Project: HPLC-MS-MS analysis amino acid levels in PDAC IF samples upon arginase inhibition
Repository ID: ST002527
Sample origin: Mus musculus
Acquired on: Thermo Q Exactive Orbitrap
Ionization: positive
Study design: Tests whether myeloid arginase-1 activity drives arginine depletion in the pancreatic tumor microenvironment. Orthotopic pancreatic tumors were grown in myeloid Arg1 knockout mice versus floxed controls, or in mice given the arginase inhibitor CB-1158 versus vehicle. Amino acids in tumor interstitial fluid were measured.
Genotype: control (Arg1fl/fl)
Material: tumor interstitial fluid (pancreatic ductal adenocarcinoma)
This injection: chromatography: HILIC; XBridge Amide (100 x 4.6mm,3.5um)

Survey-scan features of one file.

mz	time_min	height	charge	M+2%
346.3309	6.61	1.1e5	-	-
239.0502	6.61	1.1e5	-	-
100.0287	6.61	1.1e5	-	-
314.2796	6.61	1.0e5	-	-
244.0889	6.61	9.8e4	-	-
238.0190	6.61	9.6e4	-	-
244.2494	6.61	9.5e4	-	-
255.0278	6.61	9.2e4	-	-
321.0591	6.61	9.1e4	-	-
91.0232	6.61	8.6e4	-	-
233.0782	6.61	7.8e4	-	-
216.2200	6.61	7.8e4	-	-
141.5528	6.61	6.9e4	-	-
121.5413	6.61	6.8e4	-	-
266.1515	6.61	6.6e4	-	-
321.1587	6.61	6.5e4	-	-
75.0917	6.61	6.4e4	-	-
62.0369	6.61	6.3e4	-	-
190.1437	6.61	6.3e4	-	-
338.0764	6.61	6.0e4	-	-
179.1034	6.61	5.8e4	-	-
140.0817	6.61	5.7e4	-	-
164.1282	6.61	5.2e4	-	-
120.5420	6.61	4.9e4	-	-
284.2328	6.61	4.9e4	-	-
224.0291	6.61	4.8e4	-	-
89.0685	6.61	4.8e4	-	-
97.9912	6.61	4.7e4	-	-
157.0971	6.61	4.7e4	-	-
208.8957	6.61	4.1e4	-	-
222.0420	6.61	3.9e4	-	-
278.2585	6.61	3.8e4	-	-
247.2095	6.61	3.7e4	-	-
246.8402	6.61	3.6e4	-	-
111.0391	6.61	3.6e4	-	-
124.0481	6.61	3.5e4	-	-
465.2602	6.61	3.5e4	-	-
250.1774	6.61	3.1e4	-	-
198.1963	6.61	3.1e4	-	-
185.1646	6.61	2.8e4	-	-
170.1288	6.63	5.9e5	-	-
130.5425	6.63	5.6e5	-	-
148.9611	6.63	3.2e5	-	-
164.9350	6.63	3.2e5	-	-
112.1120	6.63	2.9e5	-	-
181.0390	6.63	1.9e5	-	-
121.0719	6.63	1.6e5	-	-
83.0216	6.63	1.6e5	-	-
132.9872	6.63	1.4e5	-	-
242.1861	6.63	1.4e5	-	-
110.0292	6.63	1.2e5	-	-
222.2666	6.63	1.1e5	-	-
277.1045	6.63	1.1e5	-	-
98.9955	6.63	9.0e4	-	-
279.0721	6.63	9.0e4	-	-
140.0455	6.63	8.3e4	-	-
183.1490	6.63	8.1e4	-	-
195.1490	6.63	7.6e4	-	-
112.0384	6.63	6.9e4	-	-
331.9882	6.63	6.5e4	-	-
140.0129	6.63	5.7e4	-	-
78.0662	6.63	5.4e4	-	-
156.1130	6.63	5.4e4	-	-
201.0312	6.63	5.2e4	-	-
166.9332	6.63	4.8e4	-	-
223.0325	6.63	4.4e4	-	-
198.2089	6.63	3.5e4	-	-
192.1380	6.63	3.5e4	-	-
283.1036	6.63	3.2e4	-	-
280.0962	6.63	2.8e4	-	-
256.2494	6.63	2.7e4	-	-
218.1749	6.66	3.4e5	1	-
219.0287	6.66	3.4e5	-	-
320.1810	6.66	2.6e5	1	-
146.1699	6.66	1.1e5	-	-
251.1025	6.66	7.9e4	-	-
153.0658	6.66	5.5e4	-	-
192.2308	6.66	5.2e4	-	-
251.9490	6.66	3.6e4	-	-
214.1547	6.68	8.9e4	-	-
156.1018	6.68	7.8e4	-	-
202.0672	6.68	5.9e4	-	-
185.0578	6.68	5.6e4	-	-
188.8255	6.68	4.4e4	-	-
316.9963	6.68	4.0e4	-	-
452.3586	6.68	3.5e4	-	-
434.3121	6.68	3.1e4	-	-
227.2227	6.70	7.2e5	-	-
256.9845	6.70	2.5e5	-	-
241.0110	6.70	2.2e5	-	-
304.2114	6.70	1.6e5	-	-
89.1072	6.70	1.4e5	-	-
187.0534	6.70	5.4e4	-	-
225.1344	6.70	5.3e4	-	-
261.1306	6.70	4.8e4	-	-
123.0844	6.70	4.6e4	-	-
153.1020	6.70	4.5e4	-	-
341.1562	6.70	4.0e4	-	-
155.1178	6.70	3.2e4	-	-
252.0065	6.70	2.6e4	-	-
160.1330	6.73	3.4e5	-	-
141.1385	6.73	1.2e5	-	-
253.2273	6.73	8.0e4	-	-
230.1748	6.73	7.1e4	-	-
302.1705	6.73	6.6e4	-	-
225.0331	6.73	5.5e4	-	-
186.8282	6.73	5.2e4	-	-
258.1698	6.73	5.1e4	-	-
208.1329	6.73	4.1e4	-	-
172.8515	6.73	3.5e4	-	-
172.1331	6.73	3.2e4	-	-
246.7838	6.73	2.9e4	-	-
262.7578	6.73	2.8e4	-	-
182.1651	6.73	2.8e4	-	-
239.1058	6.73	2.7e4	-	-
148.0603	6.73	2.7e4	-	-
126.1277	6.75	8.7e4	-	-
286.2121	6.75	7.3e4	-	-
220.1327	6.75	6.3e4	-	-
169.1335	6.75	5.7e4	-	-
170.8542	6.75	5.0e4	-	-
204.0155	6.75	4.3e4	-	-
234.9611	6.75	4.1e4	-	-
159.1622	6.75	3.9e4	-	-
138.0912	6.75	3.9e4	-	-
115.1229	6.75	3.2e4	-	-
199.0010	6.77	5.1e5	-	-
206.1147	6.77	2.2e5	-	-
234.9169	6.77	2.0e5	-	-
199.9989	6.77	1.8e5	-	-
139.1228	6.77	1.4e5	-	-
228.2261	6.77	9.5e4	-	-
269.2220	6.77	8.5e4	-	-
354.9404	6.77	7.9e4	-	-
181.0199	6.77	6.7e4	-	-
316.9194	6.77	5.3e4	-	-
235.9752	6.77	5.1e4	-	-
244.0706	6.77	4.6e4	-	-
236.9150	6.77	4.2e4	-	-
252.9716	6.77	4.1e4	-	-
254.9107	6.77	4.0e4	-	-
279.9586	6.77	3.9e4	-	-
191.0078	6.77	3.9e4	-	-
189.0882	6.77	3.9e4	-	-
229.1409	6.77	3.6e4	-	-
228.0964	6.77	3.6e4	-	-
352.8870	6.77	3.3e4	-	-
206.9818	6.77	3.2e4	-	-
202.9940	6.77	3.1e4	-	-
395.9670	6.77	3.0e4	-	-
190.9716	6.77	2.9e4	-	-
254.9607	6.77	2.8e4	-	-
218.9429	6.80	5.7e5	-	-
294.9288	6.80	4.2e5	1	17
360.9576	6.80	1.2e5	-	-
376.9315	6.80	1.0e5	-	-
94.9295	6.80	9.8e4	-	-
160.9012	6.80	7.8e4	-	-
338.9662	6.80	7.1e4	-	-
232.0488	6.80	7.0e4	-	-
191.0224	6.80	6.7e4	-	-
214.9626	6.80	4.3e4	-	-
247.0037	6.80	4.1e4	-	-
123.9405	6.80	3.9e4	-	-
88.1120	6.80	3.3e4	-	-
238.9874	6.80	3.1e4	-	-
202.0557	6.80	3.0e4	-	-
78.9556	6.82	7.7e4	-	-
139.9144	6.82	6.0e4	-	-
157.1333	6.82	3.6e4	-	-
179.1309	6.82	3.6e4	-	-
75.0553	6.85	3.5e4	-	-
278.9551	6.87	6.3e5	-	-
202.9690	6.87	4.8e5	-	-
262.9816	6.87	3.1e5	-	-
136.0618	6.87	2.9e5	-	-
232.2017	6.87	2.4e5	-	-
121.0396	6.87	2.1e5	-	-
225.0717	6.87	1.8e5	-	-
339.0168	6.87	1.6e5	-	-
115.0501	6.87	1.4e5	-	-
184.0637	6.87	1.3e5	-	-
300.9456	6.87	1.1e5	-	-
316.1609	6.87	9.3e4	-	-
220.9411	6.87	8.1e4	-	-
258.1081	6.87	7.3e4	-	-
344.9833	6.87	6.4e4	-	-
224.0876	6.87	6.0e4	-	-
208.1806	6.87	5.9e4	-	-
256.9733	6.87	5.9e4	-	-
436.9435	6.87	5.7e4	-	-
308.9455	6.87	5.5e4	-	-
205.0638	6.87	5.4e4	-	-
264.0533	6.87	4.7e4	-	-
144.9273	6.87	4.2e4	-	-
225.9974	6.87	4.1e4	-	-
358.0114	6.87	4.1e4	-	-
392.9054	6.87	4.0e4	-	-
198.9503	6.87	3.9e4	-	-
420.9690	6.87	3.8e4	-	-
